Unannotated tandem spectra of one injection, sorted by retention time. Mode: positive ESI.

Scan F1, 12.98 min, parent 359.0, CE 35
    341.0 | 100
    270.1 | 26
    269.1 | 18
    271.1 | 7
    268.1 | 7
    327.0 | 7
    358.9 | 6
    343.1 | 5
    344.7 | 3
    264.9 | 3
    342.2 | 3
    288.2 | 3

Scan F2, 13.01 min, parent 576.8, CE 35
    558.9 | 100
    482.8 | 75
    462.9 | 73
    557.9 | 51
    461.9 | 49
    441.1 | 32
    415.0 | 30
    439.9 | 25
    482.0 | 23
    221.1 | 18
    281.1 | 17
    460.6 | 17
    577.0 | 17
    480.9 | 16

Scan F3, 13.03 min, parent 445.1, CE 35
    429.1 | 100
    426.9 | 72
    341.2 | 19
    445.0 | 13
    331.1 | 11
    351.0 | 8
    428.0 | 6
    399.1 | 4
    309.1 | 4
    409.0 | 3
    368.8 | 3
    159.0 | 2
    351.9 | 2

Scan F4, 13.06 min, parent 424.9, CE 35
    159.0 | 100
    331.0 | 17
    406.9 | 9
    405.9 | 7

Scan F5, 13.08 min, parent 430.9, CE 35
    158.9 | 100
    342.0 | 81
    343.0 | 38
    341.0 | 31
    295.1 | 15
    320.9 | 14
    337.1 | 10
    412.9 | 9
    359.6 | 9
    317.0 | 8
    319.0 | 7
    208.9 | 5
    412.0 | 5
    360.8 | 4

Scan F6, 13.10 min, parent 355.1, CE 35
    267.0 | 100
    285.0 | 16
    339.0 | 4

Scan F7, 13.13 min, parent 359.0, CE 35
    341.0 | 100
    270.0 | 28
    269.1 | 19
    327.0 | 12
    271.0 | 8
    268.2 | 5
    358.7 | 5
    288.0 | 4
    343.0 | 3
    341.9 | 3
    286.0 | 3
    289.0 | 3
    265.0 | 3
    287.1 | 2

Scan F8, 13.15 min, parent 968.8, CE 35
    832.8 | 100
    696.8 | 67
    561.0 | 62
    854.8 | 22
    853.7 | 12
    950.9 | 10
    831.9 | 10
    949.7 | 5
    874.7 | 5
    674.8 | 4
    942.3 | 4
    968.7 | 3
    911.5 | 3
    872.8 | 2

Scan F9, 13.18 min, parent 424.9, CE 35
    158.9 | 100
    331.1 | 13
    406.9 | 11
    405.9 | 5
    311.0 | 4
    425.0 | 2

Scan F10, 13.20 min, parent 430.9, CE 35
    159.0 | 100
    342.1 | 74
    343.1 | 39
    341.2 | 33
    295.0 | 16
    336.9 | 13
    321.1 | 11
    413.0 | 11
    359.8 | 8
    317.0 | 7
    318.9 | 7
    358.7 | 7
    412.0 | 6
    360.8 | 5

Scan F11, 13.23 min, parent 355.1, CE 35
    267.0 | 100
    284.9 | 17
    339.2 | 4

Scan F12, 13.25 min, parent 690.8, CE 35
    596.9 | 100
    554.9 | 19
    672.8 | 13
    671.9 | 12
    576.9 | 12
    575.8 | 9
    614.6 | 7
    572.4 | 7
    554.1 | 5
    502.9 | 4
    613.6 | 3
    593.4 | 3
    644.8 | 2
    690.9 | 2

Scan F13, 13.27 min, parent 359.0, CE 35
    341.0 | 100
    270.0 | 27
    269.1 | 21
    327.0 | 12
    271.1 | 10
    358.6 | 10
    268.3 | 7
    288.1 | 6
    287.1 | 5
    343.1 | 4
    342.0 | 3
    265.0 | 3
    267.2 | 2

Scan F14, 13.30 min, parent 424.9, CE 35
    158.9 | 100
    331.1 | 13
    406.8 | 8
    405.9 | 7
    310.9 | 3

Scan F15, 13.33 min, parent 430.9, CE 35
    158.9 | 100
    342.1 | 86
    343.0 | 40
    341.1 | 27
    294.9 | 18
    321.0 | 13
    337.0 | 13
    413.0 | 9
    317.1 | 8
    318.9 | 8
    412.0 | 6
    359.7 | 6
    359.1 | 5
    360.6 | 4

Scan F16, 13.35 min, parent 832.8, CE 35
    696.8 | 100
    560.9 | 14
    739.0 | 13
    425.0 | 9
    431.0 | 6
    718.9 | 4
    814.8 | 4
    738.3 | 3
    718.0 | 3
    813.9 | 3

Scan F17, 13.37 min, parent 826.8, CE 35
    690.9 | 100
    690.0 | 16
    732.9 | 14
    708.2 | 13
    712.9 | 9
    808.0 | 9
    561.0 | 7
    545.0 | 7
    711.8 | 7
    808.9 | 5
    689.2 | 4
    732.1 | 3
    730.8 | 3
    711.1 | 2

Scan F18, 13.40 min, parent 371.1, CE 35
    355.1 | 100
    352.9 | 11
    282.1 | 5
    283.2 | 4
    129.1 | 3
    147.0 | 2
    281.0 | 2

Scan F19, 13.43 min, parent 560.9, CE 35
    467.0 | 100
    424.9 | 93
    542.9 | 78
    541.9 | 76
    158.9 | 56
    447.0 | 32
    466.2 | 15
    561.0 | 14
    507.2 | 10
    483.9 | 10
    446.0 | 9
    543.9 | 8
    465.2 | 7
    544.9 | 5

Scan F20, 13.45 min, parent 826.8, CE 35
    690.9 | 100
    689.8 | 16
    732.8 | 12
    712.8 | 9
    711.9 | 8
    707.9 | 7
    808.8 | 6
    708.6 | 5
    560.9 | 5
    544.9 | 5
    807.8 | 4

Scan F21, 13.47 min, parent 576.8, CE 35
    558.9 | 100
    482.9 | 79
    558.0 | 66
    462.9 | 64
    461.9 | 37
    482.0 | 26
    531.2 | 26
    441.1 | 23
    559.8 | 19
    440.0 | 18
    576.9 | 17
    355.1 | 15
    281.1 | 15
    481.0 | 13

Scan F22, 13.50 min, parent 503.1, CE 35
    281.1 | 100
    415.1 | 27
    341.1 | 17
    484.8 | 16
    221.1 | 9
    298.5 | 9
    408.9 | 8
    265.1 | 5
    486.0 | 3
    467.0 | 3
    366.9 | 3
    299.1 | 2
    389.0 | 2
    502.9 | 2

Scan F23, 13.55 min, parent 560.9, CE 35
    466.8 | 100
    425.0 | 93
    542.9 | 92
    159.0 | 45
    541.9 | 44
    446.9 | 41
    446.0 | 26
    424.2 | 16
    560.7 | 14
    519.8 | 7
    544.0 | 6
    525.1 | 6
    484.6 | 6
    541.1 | 6

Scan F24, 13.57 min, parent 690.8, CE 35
    596.9 | 100
    555.0 | 23
    576.9 | 18
    672.9 | 13
    575.9 | 13
    672.1 | 13
    614.5 | 7
    554.3 | 7
    572.0 | 6
    572.8 | 5
    594.9 | 4
    615.1 | 3
    691.1 | 3
    673.7 | 3

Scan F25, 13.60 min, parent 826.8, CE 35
    690.9 | 100
    732.8 | 21
    690.0 | 19
    808.7 | 14
    713.0 | 11
    711.9 | 9
    708.4 | 8
    545.0 | 7
    707.7 | 6
    796.3 | 6
    561.1 | 4
    596.9 | 3
    729.8 | 3

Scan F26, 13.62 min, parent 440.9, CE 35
    159.0 | 100
    424.0 | 98
    423.0 | 77
    425.0 | 41
    328.0 | 37
    327.0 | 29
    440.7 | 26
    347.0 | 21
    348.0 | 17
    422.3 | 16
    304.9 | 9
    400.1 | 8
    401.1 | 8
    346.0 | 7

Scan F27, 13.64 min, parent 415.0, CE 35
    327.0 | 100
    344.8 | 13
    300.9 | 8
    396.8 | 7
    399.1 | 4
    320.9 | 3

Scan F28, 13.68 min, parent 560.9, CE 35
    466.9 | 100
    542.9 | 89
    425.0 | 72
    542.0 | 43
    446.9 | 42
    159.0 | 35
    424.3 | 25
    445.9 | 17
    466.2 | 15
    561.1 | 10
    543.9 | 9
    484.2 | 8
    524.0 | 7
    529.7 | 6

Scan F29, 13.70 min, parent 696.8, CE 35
    561.0 | 100
    678.8 | 6
    582.9 | 4
    602.9 | 3

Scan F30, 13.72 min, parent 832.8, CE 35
    697.0 | 100
    696.4 | 21
    561.0 | 16
    738.9 | 16
    424.9 | 12
    815.0 | 8
    718.9 | 7
    430.9 | 6
    816.6 | 6
    717.9 | 5
    816.0 | 4
    813.8 | 3
    737.8 | 3

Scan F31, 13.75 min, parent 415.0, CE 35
    327.0 | 100
    344.8 | 12
    301.2 | 7
    396.9 | 5
    399.1 | 4
    321.1 | 3

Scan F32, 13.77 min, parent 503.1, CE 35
    281.1 | 100
    415.1 | 24
    484.8 | 19
    341.1 | 13
    298.8 | 10
    221.1 | 8
    408.9 | 7
    265.2 | 4
    389.0 | 4
    158.9 | 3
    297.7 | 3
    466.8 | 2
    426.8 | 2
    503.0 | 2

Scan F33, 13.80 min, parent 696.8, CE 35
    560.9 | 100
    678.6 | 7
    582.8 | 5
    603.0 | 2
    679.6 | 2

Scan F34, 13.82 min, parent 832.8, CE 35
    696.9 | 100
    561.0 | 20
    738.7 | 20
    696.2 | 14
    718.9 | 13
    424.9 | 9
    431.1 | 6
    717.9 | 6
    814.8 | 5
    816.1 | 4
    813.9 | 4
    817.3 | 4
    807.1 | 2

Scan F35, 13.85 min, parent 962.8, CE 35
    827.0 | 100
    826.4 | 17
    848.9 | 9
    868.9 | 6
    691.0 | 4
    561.0 | 3
    847.8 | 3
    944.9 | 3

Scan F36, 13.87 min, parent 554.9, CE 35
    460.9 | 100
    536.9 | 49
    441.0 | 28
    536.1 | 21
    419.1 | 18
    478.5 | 16
    440.0 | 15
    537.9 | 11
    554.6 | 8
    460.3 | 8
    418.3 | 6
    535.2 | 6
    425.0 | 6
    477.4 | 5

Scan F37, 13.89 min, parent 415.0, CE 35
    327.0 | 100
    344.8 | 14
    300.9 | 9
    396.9 | 7
    399.0 | 4
    320.8 | 2

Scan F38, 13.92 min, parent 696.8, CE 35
    561.0 | 100
    582.8 | 4
    678.9 | 4
    678.1 | 4
    679.6 | 3
    602.9 | 2

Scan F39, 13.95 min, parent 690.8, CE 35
    596.9 | 100
    672.7 | 34
    555.0 | 22
    575.9 | 19
    576.8 | 14
    596.3 | 14
    554.4 | 10
    614.2 | 9
    572.4 | 8
    681.2 | 6
    678.2 | 6
    655.0 | 5
    594.0 | 4
    571.3 | 4

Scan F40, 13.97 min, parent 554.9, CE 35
    461.0 | 100
    537.0 | 61
    441.0 | 30
    535.9 | 23
    478.7 | 18
    460.1 | 13
    418.1 | 12
    477.8 | 11
    440.1 | 11
    555.0 | 9
    458.8 | 7
    534.9 | 6
    419.0 | 6
    552.8 | 6

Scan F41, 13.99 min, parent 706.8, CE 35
    572.9 | 100
    594.9 | 67
    691.0 | 60
    614.6 | 33
    593.8 | 31
    690.3 | 28
    672.7 | 22
    571.8 | 16
    657.2 | 15
    592.8 | 12
    644.9 | 9
    437.0 | 8
    613.3 | 8
    662.7 | 8

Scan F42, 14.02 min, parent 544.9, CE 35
    430.8 | 100
    526.9 | 43
    526.2 | 32
    158.9 | 28
    450.9 | 25
    527.8 | 10
    450.0 | 9
    468.8 | 8
    535.5 | 8
    544.9 | 6
    448.8 | 5
    408.9 | 4
    536.3 | 3
    521.1 | 3

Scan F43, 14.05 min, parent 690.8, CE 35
    597.0 | 100
    554.9 | 28
    672.8 | 27
    576.9 | 18
    576.2 | 18
    596.4 | 15
    672.0 | 15
    676.3 | 12
    614.4 | 10
    659.0 | 8
    572.6 | 8
    675.5 | 6
    572.0 | 5
    553.9 | 5

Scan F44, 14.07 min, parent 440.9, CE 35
    158.9 | 100
    424.0 | 100
    422.9 | 55
    425.0 | 45
    327.9 | 26
    440.9 | 20
    326.9 | 16
    348.1 | 13
    397.1 | 10
    304.9 | 10
    347.1 | 10
    422.0 | 10
    406.2 | 9
    306.1 | 9

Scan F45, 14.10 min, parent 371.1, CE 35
    355.1 | 100
    353.0 | 9
    282.0 | 5
    146.9 | 3
    258.9 | 3
    283.2 | 3
    129.1 | 3
    281.1 | 3
    362.1 | 2

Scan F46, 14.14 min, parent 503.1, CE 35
    281.1 | 100
    415.1 | 29
    484.9 | 20
    341.1 | 14
    221.0 | 10
    408.9 | 6
    298.8 | 5
    389.0 | 4
    485.9 | 4
    467.0 | 4
    503.1 | 4
    265.1 | 3
    298.0 | 2
    414.5 | 2

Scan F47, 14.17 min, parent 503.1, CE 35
    281.1 | 100
    415.1 | 27
    484.9 | 20
    341.2 | 10
    221.1 | 9
    408.9 | 7
    298.7 | 5
    485.9 | 5
    265.0 | 4
    389.0 | 4
    502.7 | 3
    297.8 | 2
    467.1 | 2

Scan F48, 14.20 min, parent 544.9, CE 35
    430.9 | 100
    527.0 | 76
    158.9 | 32
    451.0 | 25
    525.9 | 16
    468.5 | 12
    528.0 | 8
    429.5 | 6
    408.9 | 6
    448.9 | 6
    544.9 | 6
    413.3 | 5
    449.8 | 4
    524.7 | 4

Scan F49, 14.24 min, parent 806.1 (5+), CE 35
    787.6 | 100
    691.7 | 85
    790.5 | 39
    669.8 | 37
    764.7 | 23
    788.4 | 20
    709.7 | 13
    670.8 | 12
    782.3 | 10
    673.6 | 10
    789.0 | 10
    711.6 | 9
    759.7 | 8
    768.0 | 8

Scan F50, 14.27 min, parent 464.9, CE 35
    446.9 | 100
    371.0 | 27
    448.1 | 23
    350.9 | 22
    464.7 | 21
    328.8 | 14
    370.2 | 12
    296.7 | 9
    158.9 | 7
    440.8 | 6
    388.7 | 5
    418.9 | 5
    423.0 | 5
    444.0 | 4

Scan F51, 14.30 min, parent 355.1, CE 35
    267.0 | 100
    284.9 | 15
    339.3 | 3

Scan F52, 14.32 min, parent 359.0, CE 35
    341.0 | 100
    270.0 | 27
    269.0 | 16
    271.0 | 12
    327.1 | 9
    268.1 | 7
    351.0 | 6
    288.0 | 6
    287.1 | 5
    265.0 | 4
    359.1 | 4
    337.9 | 3
    342.1 | 3
    343.0 | 3

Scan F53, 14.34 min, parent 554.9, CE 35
    461.0 | 100
    537.0 | 58
    536.3 | 36
    440.0 | 36
    478.6 | 25
    441.2 | 23
    535.6 | 23
    460.1 | 20
    477.8 | 18
    419.0 | 16
    555.0 | 15
    418.2 | 15
    543.8 | 8
    492.1 | 8

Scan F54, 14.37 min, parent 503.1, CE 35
    281.1 | 100
    415.2 | 24
    484.8 | 17
    341.1 | 10
    298.7 | 8
    221.1 | 8
    409.0 | 8
    485.8 | 4
    389.2 | 3
    158.9 | 3
    265.1 | 3
    388.2 | 2

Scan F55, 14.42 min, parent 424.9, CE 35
    159.0 | 100
    330.9 | 19
    407.0 | 14
    405.9 | 7
    311.1 | 4
    349.0 | 2

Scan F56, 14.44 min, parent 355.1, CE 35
    267.1 | 100
    285.1 | 14
    339.2 | 5
    284.4 | 3

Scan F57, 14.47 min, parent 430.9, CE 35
    342.0 | 100
    158.9 | 90
    343.1 | 57
    341.1 | 33
    321.0 | 18
    336.9 | 17
    294.9 | 16
    413.0 | 15
    359.8 | 10
    316.9 | 9
    319.0 | 9
    359.0 | 8
    360.8 | 6
    208.9 | 5

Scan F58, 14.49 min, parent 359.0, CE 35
    341.1 | 100
    270.1 | 31
    269.1 | 22
    327.1 | 15
    268.0 | 10
    271.0 | 10
    286.8 | 6
    359.1 | 5
    350.7 | 5
    265.0 | 5
    287.4 | 4
    288.1 | 4
    343.0 | 4
    289.2 | 3

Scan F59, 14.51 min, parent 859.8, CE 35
    745.8 | 100
    833.1 | 43
    723.8 | 32
    744.8 | 30
    840.8 | 25
    843.3 | 20
    722.8 | 19
    830.3 | 18
    841.8 | 17
    577.1 | 11
    764.9 | 11
    431.2 | 10
    842.6 | 7
    765.9 | 6

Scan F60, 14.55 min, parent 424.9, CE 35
    158.9 | 100
    330.8 | 21
    406.9 | 13
    406.0 | 11
    311.0 | 5
    424.8 | 2

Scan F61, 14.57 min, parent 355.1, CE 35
    267.1 | 100
    284.9 | 18
    339.1 | 4

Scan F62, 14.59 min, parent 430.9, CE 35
    342.0 | 100
    158.9 | 78
    343.1 | 52
    341.0 | 31
    321.0 | 20
    337.1 | 16
    295.0 | 13
    413.0 | 12
    358.8 | 9
    319.0 | 8
    317.0 | 8
    412.0 | 7
    359.8 | 7
    208.9 | 5

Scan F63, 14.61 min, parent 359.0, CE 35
    341.0 | 100
    270.0 | 29
    269.1 | 17
    327.0 | 12
    271.1 | 10
    268.2 | 8
    287.1 | 7
    350.8 | 7
    342.1 | 6
    288.1 | 5
    358.8 | 5
    265.1 | 4
    343.2 | 4
    286.2 | 3

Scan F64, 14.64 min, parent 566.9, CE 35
    430.9 | 100
    548.9 | 27
    452.9 | 22
    548.1 | 17
    472.9 | 10
    566.7 | 7
    550.2 | 6
    451.8 | 6
    470.9 | 3
    435.0 | 3
    510.1 | 3
    530.0 | 3
    531.0 | 3
    535.6 | 3

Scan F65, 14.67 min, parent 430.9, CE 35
    342.1 | 100
    158.9 | 98
    343.1 | 61
    341.1 | 40
    336.9 | 20
    321.1 | 17
    295.1 | 16
    412.9 | 14
    359.8 | 12
    317.0 | 11
    319.0 | 10
    412.0 | 7
    358.8 | 6
    320.4 | 4

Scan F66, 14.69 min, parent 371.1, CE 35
    355.1 | 100
    352.9 | 13
    282.1 | 4
    129.1 | 3
    283.2 | 3
    277.0 | 3
    147.1 | 2
    281.4 | 2
    362.0 | 2

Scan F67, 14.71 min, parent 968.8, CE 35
    832.9 | 100
    697.0 | 54
    560.9 | 45
    854.8 | 38
    832.3 | 20
    950.7 | 13
    874.8 | 12
    696.2 | 11
    850.9 | 7
    935.9 | 6
    905.2 | 5
    525.1 | 5
    842.9 | 5
    675.2 | 5

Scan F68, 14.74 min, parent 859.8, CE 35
    745.9 | 100
    744.7 | 42
    723.0 | 22
    841.0 | 22
    764.8 | 20
    841.9 | 19
    430.9 | 13
    843.0 | 12
    723.9 | 12
    763.4 | 10
    829.3 | 7
    765.9 | 5
    847.4 | 5
    705.9 | 5

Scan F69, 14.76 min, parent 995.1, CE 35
    880.7 | 100
    858.8 | 80
    976.8 | 46
    977.6 | 34
    879.8 | 32
    901.1 | 31
    909.1 | 28
    713.0 | 26
    863.0 | 20
    431.2 | 17
    897.3 | 14
    911.6 | 13
    898.4 | 12
    953.3 | 11

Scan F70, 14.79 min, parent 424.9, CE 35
    158.9 | 100
    330.9 | 16
    406.9 | 12
    405.9 | 9
    311.0 | 4
    424.8 | 3
    383.9 | 2

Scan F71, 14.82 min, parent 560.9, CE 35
    466.9 | 100
    542.8 | 71
    541.8 | 61
    447.0 | 60
    425.0 | 55
    159.0 | 38
    446.0 | 28
    543.9 | 21
    466.0 | 20
    424.2 | 14
    551.7 | 14
    560.7 | 13
    539.6 | 10
    540.6 | 9

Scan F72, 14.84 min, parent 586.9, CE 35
    570.8 | 100
    569.9 | 79
    569.0 | 64
    493.0 | 40
    473.9 | 30
    493.9 | 28
    491.9 | 27
    587.1 | 24
    575.9 | 22
    578.2 | 21
    472.9 | 15
    451.9 | 10
    451.0 | 9
    568.3 | 9

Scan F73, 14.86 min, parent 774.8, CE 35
    660.0 | 100
    756.9 | 84
    756.1 | 77
    638.9 | 48
    660.9 | 44
    757.7 | 19
    759.1 | 18
    501.8 | 17
    738.9 | 17
    736.2 | 17
    677.2 | 15
    774.8 | 14
    717.0 | 14
    587.2 | 14

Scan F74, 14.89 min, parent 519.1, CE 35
    500.9 | 100
    501.9 | 50
    281.1 | 40
    405.0 | 40
    503.1 | 36
    424.9 | 33
    518.9 | 28
    509.2 | 22
    482.9 | 21
    382.8 | 18
    488.6 | 15
    477.7 | 13
    422.1 | 12
    423.0 | 12

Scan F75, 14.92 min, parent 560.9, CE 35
    467.0 | 100
    542.9 | 70
    447.0 | 66
    425.0 | 64
    542.0 | 59
    159.0 | 35
    446.0 | 29
    551.4 | 28
    560.9 | 21
    540.9 | 16
    466.0 | 14
    519.9 | 11
    543.8 | 10
    539.5 | 8

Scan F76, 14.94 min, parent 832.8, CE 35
    696.8 | 100
    738.8 | 25
    561.1 | 16
    814.8 | 12
    718.9 | 11
    425.0 | 10
    431.1 | 6
    717.9 | 4
    813.7 | 4
    775.4 | 3
    787.5 | 2
    355.1 | 2

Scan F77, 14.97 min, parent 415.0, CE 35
    327.0 | 100
    344.7 | 10
    396.9 | 10
    301.0 | 8
    399.1 | 4
    320.9 | 2

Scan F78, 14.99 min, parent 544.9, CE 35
    430.9 | 100
    527.0 | 69
    159.0 | 22
    451.0 | 21
    526.0 | 20
    430.1 | 17
    408.9 | 9
    449.7 | 9
    407.9 | 8
    528.1 | 7
    536.0 | 7
    544.6 | 7
    534.4 | 5
    523.3 | 5

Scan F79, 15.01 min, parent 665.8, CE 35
    648.9 | 100
    551.9 | 46
    553.0 | 45
    647.9 | 41
    530.8 | 24
    665.5 | 21
    535.0 | 16
    572.8 | 14
    570.1 | 14
    572.1 | 14
    529.6 | 12
    650.0 | 12
    570.8 | 11
    630.0 | 9

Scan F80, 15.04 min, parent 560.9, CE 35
    466.9 | 100
    542.9 | 89
    425.0 | 63
    541.9 | 46
    447.0 | 42
    158.9 | 31
    446.2 | 29
    424.2 | 17
    551.2 | 16
    543.7 | 13
    484.7 | 11
    560.6 | 10
    520.0 | 9
    465.7 | 9

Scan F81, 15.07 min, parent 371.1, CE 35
    355.1 | 100
    352.9 | 11
    282.2 | 4
    147.0 | 3
    283.2 | 3
    129.0 | 3
    281.1 | 3

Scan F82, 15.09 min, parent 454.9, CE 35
    436.8 | 100
    341.0 | 24
    445.7 | 23
    436.2 | 23
    361.1 | 20
    437.7 | 19
    359.1 | 15
    319.2 | 15
    411.0 | 15
    435.3 | 15
    360.5 | 11
    318.0 | 11
    418.9 | 10
    358.2 | 8

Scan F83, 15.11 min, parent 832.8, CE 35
    697.0 | 100
    696.3 | 41
    738.9 | 25
    560.9 | 19
    431.1 | 16
    809.1 | 11
    814.8 | 10
    719.0 | 10
    718.1 | 9
    425.0 | 8
    815.6 | 5
    813.8 | 4
    738.1 | 3
    812.9 | 3

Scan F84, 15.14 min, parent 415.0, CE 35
    327.1 | 100
    344.7 | 12
    396.8 | 8
    301.0 | 8
    326.5 | 6
    321.0 | 4
    399.1 | 4

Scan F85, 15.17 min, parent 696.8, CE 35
    560.9 | 100
    678.7 | 14
    679.5 | 12
    582.8 | 5
    602.9 | 5
    581.8 | 3
    680.6 | 3
    678.0 | 2

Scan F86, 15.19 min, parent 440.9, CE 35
    159.0 | 100
    424.0 | 96
    423.0 | 91
    327.9 | 43
    425.0 | 39
    347.0 | 36
    327.1 | 34
    347.9 | 24
    399.8 | 19
    304.9 | 18
    397.1 | 17
    432.6 | 14
    400.9 | 12
    405.1 | 10

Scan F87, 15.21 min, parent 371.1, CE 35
    355.1 | 100
    352.9 | 11
    282.1 | 4
    146.9 | 3
    259.0 | 3
    283.1 | 3
    129.1 | 3
    361.5 | 3
    362.4 | 2

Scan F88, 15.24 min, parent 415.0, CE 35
    327.0 | 100
    396.8 | 9
    301.0 | 8
    344.4 | 6
    345.0 | 6
    321.1 | 4
    399.3 | 3

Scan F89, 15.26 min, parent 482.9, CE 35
    464.8 | 100
    368.9 | 22
    473.6 | 20
    389.1 | 19
    465.9 | 17
    388.1 | 15
    482.8 | 14
    368.0 | 13
    463.9 | 13
    347.1 | 11
    437.9 | 8
    447.0 | 7
    159.0 | 7
    405.8 | 7

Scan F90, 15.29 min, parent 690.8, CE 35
    597.1 | 100
    672.7 | 51
    575.9 | 35
    555.0 | 33
    596.4 | 20
    671.7 | 19
    577.0 | 18
    648.7 | 11
    572.0 | 10
    630.6 | 8
    594.9 | 7
    614.3 | 7
    664.9 | 7
    561.1 | 7

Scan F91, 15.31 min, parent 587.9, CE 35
    570.9 | 100
    570.0 | 62
    473.9 | 40
    568.9 | 29
    492.9 | 26
    472.9 | 17
    451.9 | 16
    493.9 | 13
    491.5 | 11
    544.0 | 11
    578.3 | 11
    541.9 | 9
    451.0 | 9
    579.3 | 7

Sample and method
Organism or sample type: Homo sapiens
Mass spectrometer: Thermo LTQ XL
Preparation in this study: Sweat pooled, frozen, lyophilized; SDS-PAGE in 2 gels (175 ug peptides or 2 ug protein), slices excised, in-gel digested, reversed-phase nanoLC-MS/MS (Easy-Spray PepMap) on LTQ XL.
Method: gel loaded with 2ug_Protein
Material: sweat
Treatment: exercise on treadmill
Fraction: gel slice H
Data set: The in-gel proteomic characterization of exercise-induced sweat - (part III)
Accession: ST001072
